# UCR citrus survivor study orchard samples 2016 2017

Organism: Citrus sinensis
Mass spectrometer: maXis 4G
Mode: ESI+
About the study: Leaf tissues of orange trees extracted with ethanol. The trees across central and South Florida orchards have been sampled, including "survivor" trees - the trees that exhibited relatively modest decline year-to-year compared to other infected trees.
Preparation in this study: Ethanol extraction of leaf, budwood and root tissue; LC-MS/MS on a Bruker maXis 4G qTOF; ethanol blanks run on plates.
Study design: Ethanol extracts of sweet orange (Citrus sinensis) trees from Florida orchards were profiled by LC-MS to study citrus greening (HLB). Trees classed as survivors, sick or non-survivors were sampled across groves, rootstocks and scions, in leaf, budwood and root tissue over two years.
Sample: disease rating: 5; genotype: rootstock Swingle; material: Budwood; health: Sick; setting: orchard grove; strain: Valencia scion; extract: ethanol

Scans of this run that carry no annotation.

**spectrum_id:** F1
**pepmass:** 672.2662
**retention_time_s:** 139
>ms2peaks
119.049:140 121.065:219 138.091:50 145.030:144 147.042:114
151.071:57 157.039:49 175.038:227 176.041:46 177.054:999
179.068:53 207.065:789 208.069:161 219.100:60 321.093:63
325.107:99 326.110:48 339.103:53 347.078:262 351.101:71
355.113:47 369.123:199 474.179:54 476.190:108 624.246:67
654.249:174 655.250:67 672.266:425

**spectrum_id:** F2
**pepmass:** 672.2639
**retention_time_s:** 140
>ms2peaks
119.048:53 121.064:186 137.058:62 138.092:112 145.028:175
147.044:50 149.057:44 175.036:112 176.043:78 177.055:999
178.057:67 179.049:45 207.065:530 208.068:58 209.076:57
321.095:76 339.109:80 347.075:85 351.107:46 355.122:78
369.123:51 457.076:59 475.181:51 476.187:88 624.245:155
649.110:87 654.249:212 672.263:779

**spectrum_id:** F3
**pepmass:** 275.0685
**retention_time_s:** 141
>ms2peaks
92.014:347 98.976:263 122.031:368 127.035:273 144.084:263
152.042:273 162.065:368 164.078:326 172.072:547 175.039:336
182.045:263 191.051:284 201.004:295 202.088:547 212.065:368
213.921:295 216.944:263 219.056:295 221.022:263 227.158:379
234.958:925 241.052:347 254.075:820 257.968:999 259.097:400
262.943:273 267.085:273 270.975:263

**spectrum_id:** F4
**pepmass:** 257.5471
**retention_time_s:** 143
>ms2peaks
123.040:282 128.059:341 144.957:317 147.049:317 174.016:282
179.035:259 185.092:282 187.068:247 189.002:294 189.050:458
191.055:282 195.024:247 195.069:388 199.074:247 201.053:270
202.025:564 202.062:411 217.049:928 227.070:976 229.050:999
229.091:317 234.947:494 236.937:306 236.954:294 243.104:341
244.062:259 252.949:717 255.937:294

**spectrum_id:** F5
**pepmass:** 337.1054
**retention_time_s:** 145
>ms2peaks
142.975:61 147.042:73 158.996:55 177.053:239 181.009:48
205.103:61 207.074:86 214.034:96 217.044:45 218.083:52
249.006:46 252.062:66 257.086:55 286.907:62 287.053:136
288.057:66 295.066:62 296.056:73 307.101:59 309.026:48
310.068:52 312.127:46 312.935:71 315.086:50 323.059:46
326.064:77 327.038:48 337.103:999

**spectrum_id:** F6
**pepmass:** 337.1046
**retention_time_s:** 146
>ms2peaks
116.981:63 147.041:82 148.043:57 154.019:63 164.115:61
167.071:65 177.051:88 178.054:109 204.057:63 219.019:107
226.017:103 229.087:95 232.048:65 237.024:59 255.046:63
259.063:103 280.171:65 287.056:141 290.121:86 294.909:168
296.071:67 300.075:65 301.073:93 304.089:57 310.070:95
312.923:78 328.099:59 337.105:999

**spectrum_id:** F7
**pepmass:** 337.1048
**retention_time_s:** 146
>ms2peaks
97.024:43 143.009:49 148.051:36 157.074:43 177.054:56
207.052:38 208.067:50 213.007:44 215.089:53 217.896:36
223.095:79 228.063:40 233.075:40 244.060:58 259.050:52
266.268:40 266.953:36 282.084:35 286.059:64 288.074:46
294.922:85 308.894:56 311.032:40 312.923:36 314.923:62
317.093:43 335.080:41 337.105:999

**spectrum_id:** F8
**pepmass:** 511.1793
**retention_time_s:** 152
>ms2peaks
121.030:36 127.050:43 147.048:39 175.038:42 188.073:141
207.061:40 212.070:37 221.076:36 223.098:86 242.114:354
243.119:48 247.096:40 260.130:183 261.129:40 269.029:36
281.081:51 283.075:40 304.083:40 365.121:56 407.131:49
425.143:768 426.140:229 490.191:36 508.026:45 508.182:305
509.182:185 509.243:35 511.176:999

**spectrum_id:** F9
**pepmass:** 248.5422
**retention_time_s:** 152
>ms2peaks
97.966:372 109.031:356 121.020:542 127.042:457 129.989:372
140.985:474 143.085:762 147.025:406 148.051:372 158.065:457
169.046:390 174.972:863 187.073:559 188.056:474 190.097:542
192.982:542 201.121:423 203.030:372 205.081:372 207.098:372
219.088:406 220.939:474 221.020:982 221.115:999 231.055:914
233.887:457 236.095:390 237.022:440

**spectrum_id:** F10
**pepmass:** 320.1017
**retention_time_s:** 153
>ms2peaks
131.083:114 148.123:127 167.068:999 168.070:114 175.038:118
175.999:104 201.008:127 202.050:236 206.998:114 207.028:173
207.074:136 212.057:173 213.094:145 214.970:114 228.056:109
234.992:114 241.068:123 250.971:118 266.059:132 273.866:136
281.084:218 296.125:127 300.166:114 302.148:114 310.088:154
312.226:168 314.930:109 315.073:145

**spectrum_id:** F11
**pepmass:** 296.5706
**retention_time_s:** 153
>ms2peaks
119.037:117 119.051:178 123.121:143 137.057:122 171.908:117
173.016:261 177.054:230 183.000:117 198.041:139 201.027:126
207.027:143 207.066:908 208.021:117 216.099:143 218.134:152
220.994:117 222.052:143 234.999:143 237.024:243 264.003:130
264.973:122 268.028:130 268.946:143 273.037:213 275.041:117
275.099:148 276.062:999 285.060:152

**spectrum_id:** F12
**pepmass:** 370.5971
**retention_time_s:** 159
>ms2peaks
104.999:107 109.028:81 119.049:195 126.034:79 142.025:99
175.039:370 177.009:96 177.051:218 179.068:101 207.064:999
208.037:89 216.974:96 225.045:84 225.081:91 238.102:81
245.052:79 261.075:81 268.018:94 275.029:117 280.074:84
281.103:91 299.045:84 308.050:84 325.110:145 326.069:231
327.159:195 346.121:101 351.109:208

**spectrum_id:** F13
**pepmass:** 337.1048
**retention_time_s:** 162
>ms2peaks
119.049:46 131.049:60 145.027:58 161.063:46 177.060:62
203.037:62 204.010:46 207.068:73 207.117:47 209.026:46
217.118:46 226.002:47 234.038:58 245.085:55 252.072:80
261.061:108 261.192:53 271.063:95 273.083:57 279.080:49
287.048:67 295.923:49 312.919:57 315.117:84 316.080:51
317.069:86 327.078:60 337.104:999

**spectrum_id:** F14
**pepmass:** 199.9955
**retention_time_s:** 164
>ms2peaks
106.992:79 123.080:95 124.994:63 129.067:118 140.958:134
152.027:75 152.997:138 157.096:79 158.006:272 158.964:99
167.021:75 169.061:95 170.960:99 174.969:328 175.968:83
176.011:308 176.038:170 176.977:328 177.048:130 177.958:103
182.995:91 184.077:83 185.048:107 193.984:99 194.982:154
196.995:107 199.997:999

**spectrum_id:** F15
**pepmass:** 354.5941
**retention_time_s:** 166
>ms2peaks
85.026:87 125.066:55 127.039:109 153.019:160 177.055:272
201.007:109 222.088:53 233.999:58 244.981:58 249.095:60
253.001:53 253.059:67 269.050:71 282.055:89 295.002:55
303.084:337 325.075:436 325.217:60 325.315:62 326.022:55
326.079:104 334.079:299 334.735:58 335.093:77 337.080:58
343.042:91 343.086:999 344.082:102

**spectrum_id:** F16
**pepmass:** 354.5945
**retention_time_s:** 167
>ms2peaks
83.050:79 98.976:95 137.057:82 153.020:563 155.022:126
164.981:82 170.999:85 177.005:149 177.054:98 179.034:196
184.965:76 237.026:234 255.035:79 257.047:95 261.056:142
262.061:104 265.024:98 287.175:79 303.083:888 304.088:139
311.021:107 325.016:133 325.078:983 327.062:79 333.051:85
334.082:705 341.030:79 343.086:999

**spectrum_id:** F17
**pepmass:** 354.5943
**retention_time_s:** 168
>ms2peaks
137.058:99 149.055:88 153.018:469 161.013:99 177.055:241
179.033:93 185.013:112 189.065:82 195.015:135 197.014:91
197.031:82 212.920:88 231.098:91 255.017:115 262.049:102
287.068:91 289.001:93 303.087:999 305.082:102 306.070:82
325.078:645 326.089:192 334.082:478 334.319:102 338.125:91
343.090:878 344.071:80 344.096:159

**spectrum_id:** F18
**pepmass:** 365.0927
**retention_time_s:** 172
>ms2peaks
109.030:65 170.994:94 177.054:180 191.024:92 200.791:65
208.986:65 219.016:252 237.026:276 258.053:74 286.052:256
289.041:84 296.080:66 301.070:999 302.074:164 303.085:172
324.066:98 324.880:68 325.044:100 325.091:121 325.119:107
332.808:70 333.014:82 333.078:463 334.077:307 338.070:70
342.080:129 343.083:231 347.077:150

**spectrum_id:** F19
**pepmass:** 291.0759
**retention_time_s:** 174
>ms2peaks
121.028:102 133.066:84 137.060:152 140.005:232 147.051:108
151.037:90 158.011:182 176.056:87 177.064:102 186.006:148
194.039:90 195.172:87 197.012:111 199.122:96 201.056:96
204.018:297 206.072:87 214.060:99 222.028:999 224.030:96
225.752:114 235.073:198 237.084:142 240.054:189 248.074:192
250.072:93 265.079:186 266.075:108

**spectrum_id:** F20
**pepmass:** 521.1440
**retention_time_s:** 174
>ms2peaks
137.060:488 146.036:110 147.044:155 152.029:144 170.043:300
175.040:552 177.054:166 189.067:158 201.055:186 207.065:999
208.070:172 213.053:115 234.065:163 262.063:112 265.082:150
276.079:133 277.089:342 290.053:262 293.085:144 305.080:571
306.081:191 307.095:120 325.105:264 337.107:806 338.111:147
355.115:200 429.091:153 466.113:123

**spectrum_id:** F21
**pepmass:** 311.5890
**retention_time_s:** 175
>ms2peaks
121.991:80 137.057:61 140.002:108 158.014:148 176.988:72
186.005:91 204.018:249 206.026:66 207.058:127 216.041:78
222.028:999 233.061:59 234.072:57 235.075:87 236.082:57
240.039:127 245.050:55 250.061:106 251.059:85 256.071:84
265.091:135 266.091:85 277.077:106 278.053:70 292.081:120
293.083:129 295.093:68 307.095:78

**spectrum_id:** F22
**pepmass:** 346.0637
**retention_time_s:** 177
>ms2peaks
97.030:129 121.042:125 159.029:137 161.009:156 177.018:137
188.998:133 195.016:148 195.105:125 201.009:308 205.123:176
212.017:191 219.019:219 237.027:261 238.009:148 241.764:121
246.009:133 246.935:137 258.054:203 274.040:125 301.080:129
303.058:133 305.074:133 309.035:168 315.060:144 324.070:539
332.050:659 333.067:203 346.067:999

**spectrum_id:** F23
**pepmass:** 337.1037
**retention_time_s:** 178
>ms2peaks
110.972:46 137.066:44 142.015:36 145.028:52 151.046:40
163.040:57 165.175:84 167.066:65 181.052:55 186.152:50
196.946:65 207.061:42 215.062:55 219.015:84 219.077:40
224.035:63 239.023:36 276.893:36 278.904:38 286.892:67
289.002:50 294.926:57 301.051:40 303.284:69 310.900:40
312.930:166 317.055:38 337.104:999

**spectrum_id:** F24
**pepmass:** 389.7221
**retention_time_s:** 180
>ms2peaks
83.890:19 86.095:49 113.074:19 127.094:18 149.022:27
207.071:30 209.149:24 212.143:30 224.065:29 237.134:45
238.133:39 254.160:44 286.331:23 292.169:21 293.756:19
298.167:38 309.068:18 325.116:18 327.700:19 335.189:26
340.205:65 340.702:32 341.698:23 354.714:85 375.686:33
375.723:214 376.225:85 389.720:999

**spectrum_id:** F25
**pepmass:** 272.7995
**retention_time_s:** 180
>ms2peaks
123.048:66 130.064:381 150.051:60 158.051:55 159.089:55
168.105:55 170.054:93 176.065:64 187.081:71 192.084:120
207.019:82 211.081:66 226.079:104 227.101:64 237.065:89
251.102:75 253.119:73 255.093:73 258.086:55 263.101:55
265.139:80 266.907:62 270.123:89 271.095:77 272.801:999

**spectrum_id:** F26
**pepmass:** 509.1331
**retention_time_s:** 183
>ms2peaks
106.020:219 110.072:168 127.040:173 140.039:191 145.028:247
145.051:210 145.062:210 175.038:247 177.055:299 191.080:196
207.064:658 251.072:168 263.146:280 281.088:210 339.108:173
365.048:182 369.191:182 377.038:168 383.052:163 399.180:173
413.195:238 459.977:182 473.218:327 474.220:252 494.177:948
495.187:318 499.183:163 509.129:999

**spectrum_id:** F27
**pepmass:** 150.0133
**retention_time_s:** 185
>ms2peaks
84.960:84 110.007:75 132.002:97 135.100:88 146.020:101
150.013:999

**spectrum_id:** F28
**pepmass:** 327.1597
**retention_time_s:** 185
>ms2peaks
145.023:179 177.053:201 182.078:226 185.094:115 197.156:209
199.024:128 203.038:124 211.081:141 215.030:209 217.054:179
237.036:149 239.074:209 241.044:273 242.042:120 253.083:209
259.099:120 262.036:115 263.912:115 269.924:145 271.059:213
284.068:115 285.113:175 287.042:188 297.108:265 299.913:145
312.029:120 312.136:154 327.164:999

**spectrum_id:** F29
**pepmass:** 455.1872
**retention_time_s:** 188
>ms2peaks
127.042:260 147.048:148 151.080:112 155.060:125 163.052:134
195.244:157 221.083:152 261.055:242 266.098:121 269.095:130
287.074:116 330.121:139 335.874:116 337.098:188 351.147:130
354.109:152 355.247:121 369.151:448 369.241:161 370.880:202
394.067:116 395.061:175 400.034:134 405.113:134 417.836:148
443.687:121 453.177:179 455.193:999

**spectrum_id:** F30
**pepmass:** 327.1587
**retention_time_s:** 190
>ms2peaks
121.019:124 123.129:139 145.026:166 147.033:101 155.080:112
167.106:105 177.003:163 177.052:205 203.035:182 215.021:132
215.038:101 215.103:101 239.024:163 253.087:209 255.067:139
256.079:97 259.079:97 259.105:128 265.046:163 265.984:128
267.097:97 269.948:105 271.104:209 297.112:124 309.035:97
315.140:124 325.113:170 327.162:999

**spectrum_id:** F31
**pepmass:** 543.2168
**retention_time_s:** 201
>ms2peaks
91.055:86 95.012:74 145.029:148 177.054:156 193.101:70
207.058:84 235.173:60 270.117:62 299.982:64 301.074:98
308.020:70 321.931:80 339.121:66 385.184:104 429.184:144
446.067:62 447.078:76 447.196:80 451.496:66 461.182:80
495.003:74 498.497:64 499.227:233 503.132:74 507.498:259
519.016:72 522.135:108 543.220:999

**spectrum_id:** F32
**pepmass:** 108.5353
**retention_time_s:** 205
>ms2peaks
86.503:72 87.003:310 95.996:125 96.149:49 98.416:57
98.512:999 98.636:42 98.724:72 104.034:140

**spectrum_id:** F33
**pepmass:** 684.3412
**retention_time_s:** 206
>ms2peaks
141.059:97 147.048:103 147.991:88 149.085:88 163.035:85
175.074:85 219.026:82 225.094:85 233.114:118 235.072:120
276.076:85 299.098:103 329.126:91 356.112:85 375.123:120
377.083:203 385.125:115 472.186:88 475.034:120 485.183:103
486.147:123 509.926:112 582.170:94 586.131:82 608.186:88
618.126:85 671.671:85 684.336:999

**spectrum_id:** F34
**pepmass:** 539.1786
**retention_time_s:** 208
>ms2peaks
121.027:999 131.049:93 153.064:44 164.150:41 189.089:62
193.072:41 207.065:144 219.080:48 228.152:47 307.106:71
309.048:106 321.927:47 324.074:69 377.116:347 379.117:59
409.100:41 453.940:69 461.715:57 475.050:41 489.728:43
498.495:57 504.660:48 507.500:156 509.976:62 512.957:46
513.045:48 518.929:43 539.181:699

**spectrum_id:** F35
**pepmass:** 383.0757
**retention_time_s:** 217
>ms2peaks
95.050:54 105.033:999 106.024:62 131.051:51 147.041:81
160.988:54 162.068:67 175.039:113 187.063:113 201.093:62
207.066:161 210.035:81 237.029:54 240.067:72 257.053:78
262.947:72 281.911:70 287.049:64 313.142:175 324.040:70
324.158:56 329.723:64 332.089:70 333.106:113 338.404:97
340.098:70 367.265:64 383.071:639

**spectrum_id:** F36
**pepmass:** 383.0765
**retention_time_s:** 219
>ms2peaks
77.037:88 105.033:999 113.081:54 127.023:60 138.060:68
138.988:79 166.089:71 173.092:62 177.010:114 179.029:85
191.088:77 213.083:65 253.088:62 283.085:54 292.034:71
299.091:62 311.129:62 313.142:119 317.070:65 319.032:57
324.993:51 333.261:97 352.005:79 355.100:94 365.800:54
380.704:77 381.233:54 383.082:179

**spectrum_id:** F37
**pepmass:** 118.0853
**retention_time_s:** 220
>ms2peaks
96.991:85 118.085:999

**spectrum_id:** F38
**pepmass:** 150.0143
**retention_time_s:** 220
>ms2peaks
99.004:99 105.028:115 148.059:118 150.011:999

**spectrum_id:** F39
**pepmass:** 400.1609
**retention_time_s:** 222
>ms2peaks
105.032:83 110.977:55 121.106:65 134.061:999 135.063:180
152.064:91 154.999:54 159.117:54 175.039:55 179.068:73
180.075:52 195.077:61 223.071:63 268.023:57 271.052:54
278.105:54 296.109:172 297.091:65 316.104:57 332.891:54
340.909:87 344.075:54 357.129:59 358.857:91 363.074:55
390.158:79 390.672:73 400.160:365

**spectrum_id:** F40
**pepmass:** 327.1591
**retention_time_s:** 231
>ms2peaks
143.048:51 155.049:72 155.084:62 175.036:54 178.053:54
183.078:57 203.036:98 209.137:90 213.051:62 227.031:57
229.039:57 229.065:75 239.064:147 240.079:51 241.056:80
253.090:54 256.116:80 263.899:67 265.155:51 271.097:219
279.924:82 285.109:211 285.152:67 286.108:62 297.114:139
298.125:51 305.095:90 327.164:999

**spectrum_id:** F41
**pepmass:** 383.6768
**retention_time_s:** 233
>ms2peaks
136.074:7 151.827:8 213.056:8 214.057:6 222.028:7
235.075:7 239.100:8 261.971:7 288.154:7 304.127:8
309.057:6 313.142:18 326.662:7 355.678:7 360.174:7
360.672:16 361.181:6 365.664:10 366.170:6 368.670:22
369.170:20 369.676:21 370.184:12 374.670:82 375.173:24
375.676:11 376.686:13 383.677:999

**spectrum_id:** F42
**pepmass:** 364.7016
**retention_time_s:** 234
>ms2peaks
86.096:999 98.063:61 126.053:82 136.075:143 143.004:61
144.074:49 185.094:56 195.115:70 218.990:49 241.108:49
260.913:70 263.106:54 265.075:49 280.138:52 299.019:73
299.220:59 309.887:68 311.981:75 316.680:66 327.138:52
327.170:63 339.180:77 340.174:80 342.078:59 345.094:122
346.170:82 352.089:89 357.191:59

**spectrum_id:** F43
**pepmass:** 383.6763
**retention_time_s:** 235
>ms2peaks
130.065:9 136.075:12 192.071:7 195.046:8 217.094:16
260.131:7 268.097:11 287.135:14 313.147:13 317.116:8
318.136:7 325.116:8 327.140:7 341.165:7 354.669:12
355.175:7 355.677:9 360.674:7 361.167:8 368.675:46
369.171:20 369.683:20 370.183:15 374.672:106 375.173:43
375.667:10 376.682:13 383.676:999

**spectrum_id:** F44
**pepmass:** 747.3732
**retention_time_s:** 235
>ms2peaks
127.039:78 136.072:52 291.281:52 298.142:125 312.162:55
313.034:62 361.662:52 363.032:52 368.670:136 374.672:172
375.174:58 383.679:999 384.177:354 384.682:133 466.210:79
523.246:76 574.349:60 600.277:66 617.261:79 707.237:63
720.369:88 722.382:352 723.388:180 732.316:55 732.377:225
733.367:230 737.264:76 747.371:433

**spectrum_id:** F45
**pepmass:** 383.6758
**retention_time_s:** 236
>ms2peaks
107.047:19 130.063:32 146.054:14 177.105:14 190.071:16
194.119:16 204.089:19 205.092:23 211.085:23 212.011:16
216.066:25 224.094:19 313.134:33 315.161:16 326.171:14
351.121:24 354.656:24 361.683:17 368.676:68 369.171:16
369.683:31 370.111:17 370.181:20 374.670:165 375.173:107
375.674:28 378.208:18 383.676:999

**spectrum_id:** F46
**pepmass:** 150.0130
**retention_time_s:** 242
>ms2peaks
98.999:55 100.024:91 121.970:110 126.970:78 132.003:187
146.035:228 150.014:999

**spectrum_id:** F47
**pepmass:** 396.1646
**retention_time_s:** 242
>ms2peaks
95.045:44 100.046:56 121.029:181 122.032:48 133.028:65
145.026:67 165.987:56 166.049:999 167.053:104 175.033:69
177.046:75 179.003:44 197.008:56 201.045:62 212.921:44
244.920:58 267.840:46 276.916:60 308.101:60 310.909:54
320.886:48 337.107:71 349.047:154 350.796:56 354.067:75
355.419:69 355.878:79 377.901:94

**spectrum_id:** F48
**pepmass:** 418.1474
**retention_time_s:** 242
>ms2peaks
105.031:126 137.055:101 155.071:156 167.032:139 171.094:131
175.100:122 185.047:223 196.029:110 207.065:114 224.094:181
224.234:101 232.990:118 252.867:164 292.996:135 312.882:105
318.884:114 325.068:131 333.972:152 336.398:131 338.899:114
341.085:118 350.085:148 356.062:135 359.110:375 368.096:126
372.341:105 397.173:118 418.143:999

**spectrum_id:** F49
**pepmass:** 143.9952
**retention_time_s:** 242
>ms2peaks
84.960:266 116.971:65 120.020:201 122.018:999 125.971:84
133.977:131 140.030:112 143.994:84

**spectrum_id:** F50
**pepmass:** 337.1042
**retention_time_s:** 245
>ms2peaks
200.084:22 236.859:40 254.887:27 255.884:19 276.916:65
290.068:37 292.050:29 293.077:51 294.918:29 295.921:54
296.919:43 301.007:48 301.765:32 305.081:18 306.973:26
308.914:38 309.904:29 312.926:140 315.094:40 317.928:21
332.976:37 333.992:19 335.178:29 337.104:999

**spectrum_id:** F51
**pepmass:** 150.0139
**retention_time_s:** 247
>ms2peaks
92.057:58 105.033:82 132.004:349 147.906:53 150.011:999
